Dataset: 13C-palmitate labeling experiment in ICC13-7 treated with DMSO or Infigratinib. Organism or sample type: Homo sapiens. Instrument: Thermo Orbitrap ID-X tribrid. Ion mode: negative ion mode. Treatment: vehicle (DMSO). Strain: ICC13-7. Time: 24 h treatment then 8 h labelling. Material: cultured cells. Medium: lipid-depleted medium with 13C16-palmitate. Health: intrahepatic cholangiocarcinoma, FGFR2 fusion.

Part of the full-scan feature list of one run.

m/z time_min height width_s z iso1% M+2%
194.906 25.14 1.6e5 8 - - -
100.986 25.17 9.7e5 8 - - -
76.970 25.17 6.3e5 22 - - -
162.960 25.17 1.4e5 8 - - -
188.939 25.17 1.2e5 8 - - -
116.929 25.19 2.3e5 5 - - -
144.975 25.19 2.2e5 11 - - -
122.967 25.19 1.5e5 11 - - -
212.075 25.22 8.3e5 16 1 0 -
175.043 25.22 5.8e5 8 1 2 -
156.943 25.22 1.4e5 9 1 2 -
233.166 25.22 9.9e4 62 - - -
172.958 25.23 1.0e5 14 - - -
94.981 25.27 1.7e6 19 - - -
100.986 25.27 9.6e5 8 1 0 1
116.929 25.27 2.3e5 8 - - -
78.959 25.27 2.3e5 11 - - -
96.970 25.27 2.2e5 14 - - -
122.967 25.27 1.3e5 8 - - -
175.043 25.28 2.3e5 5 1 14 1
144.975 25.31 2.2e5 14 - - -
166.957 25.31 1.7e5 8 - - -
162.960 25.31 1.2e5 33 - - -
188.939 25.31 1.0e5 5 1 3 -
175.043 25.32 5.8e5 8 1 6 -
122.967 25.32 1.3e5 11 - - -
172.958 25.32 1.0e5 11 - - -
94.981 25.36 1.7e6 8 - - -
100.986 25.36 9.5e5 5 1 0 -
116.929 25.36 2.4e5 5 - - -
100.986 25.37 2.4e5 5 - - -
212.075 25.40 7.9e5 11 - - -
116.929 25.40 2.4e5 8 - - -
105.000 25.40 1.8e5 25 - - -
100.986 25.42 9.8e5 5 - - -
76.970 25.45 6.5e5 16 - - -
166.957 25.45 1.5e5 19 - - -
188.939 25.45 1.0e5 16 - - -
175.043 25.46 5.4e5 5 - - -
144.975 25.46 2.1e5 8 - - -
156.943 25.46 1.4e5 11 - - -
100.986 25.49 9.2e5 5 - - -
90.971 25.49 4.4e5 14 - - -
172.958 25.51 1.2e5 8 - - -
100.986 25.54 9.1e5 8 1 0 -
96.970 25.54 2.1e5 11 - - -
144.975 25.54 2.0e5 8 - - -
156.943 25.54 1.5e5 16 - - -
175.043 25.55 5.7e5 5 - - -
76.970 25.58 6.4e5 14 - - -
116.929 25.58 2.4e5 16 - - -
194.906 25.58 1.9e5 30 - - -
144.975 25.58 1.9e5 7 - - -
122.967 25.60 1.2e5 14 - - -
172.958 25.60 1.0e5 5 - - -
100.986 25.63 8.7e5 9 1 0 1
212.075 25.63 8.2e5 19 1 0 -
78.959 25.63 2.4e5 11 - - -
175.043 25.63 2.4e5 8 1 6 8
175.043 25.67 5.7e5 5 1 2 3
90.971 25.67 4.6e5 11 - - -
144.975 25.67 2.2e5 8 - - -
175.043 25.69 2.4e5 5 1 6 1
122.967 25.69 1.2e5 8 - - -
76.970 25.72 6.3e5 8 - - -
144.975 25.72 2.0e5 8 - - -
100.986 25.73 9.2e5 11 - - -
175.043 25.73 5.8e5 5 - - -
166.957 25.73 1.5e5 8 - - -
172.958 25.73 1.1e5 8 - - -
94.981 25.76 1.7e6 19 - - -
122.968 25.76 1.1e5 8 - - -
175.043 25.78 2.4e5 8 - - -
144.975 25.78 1.8e5 19 - - -
156.943 25.78 1.5e5 14 - - -
76.970 25.81 6.2e5 11 - - -
175.043 25.81 5.9e5 8 1 0 -
116.929 25.81 2.4e5 11 - - -
194.906 25.81 1.8e5 4 - - -
166.957 25.81 1.2e5 11 - - -
100.986 25.82 2.3e5 6 - - -
122.967 25.82 1.0e5 11 - - -
94.981 25.85 1.7e6 11 - - -
175.043 25.85 5.9e5 8 1 0 3
116.929 25.85 2.5e5 14 1 0 -
100.986 25.87 8.9e5 11 - - -
122.968 25.87 1.1e5 5 - - -
194.906 25.87 1.0e5 11 - - -
76.970 25.90 6.4e5 11 - - -
175.043 25.91 2.4e5 5 - - -
100.986 25.91 2.4e5 11 1 1 -
144.975 25.91 1.8e5 8 - - -
100.986 25.94 8.7e5 8 1 0 1
90.971 25.94 4.8e5 22 - - -
144.975 25.94 1.9e5 8 - - -
194.906 25.96 1.7e5 11 - - -
122.967 25.96 1.1e5 18 - - -
166.957 25.99 1.2e5 22 - - -
100.986 26.00 2.3e5 11 1 1 3
94.981 26.04 1.7e6 8 - - -
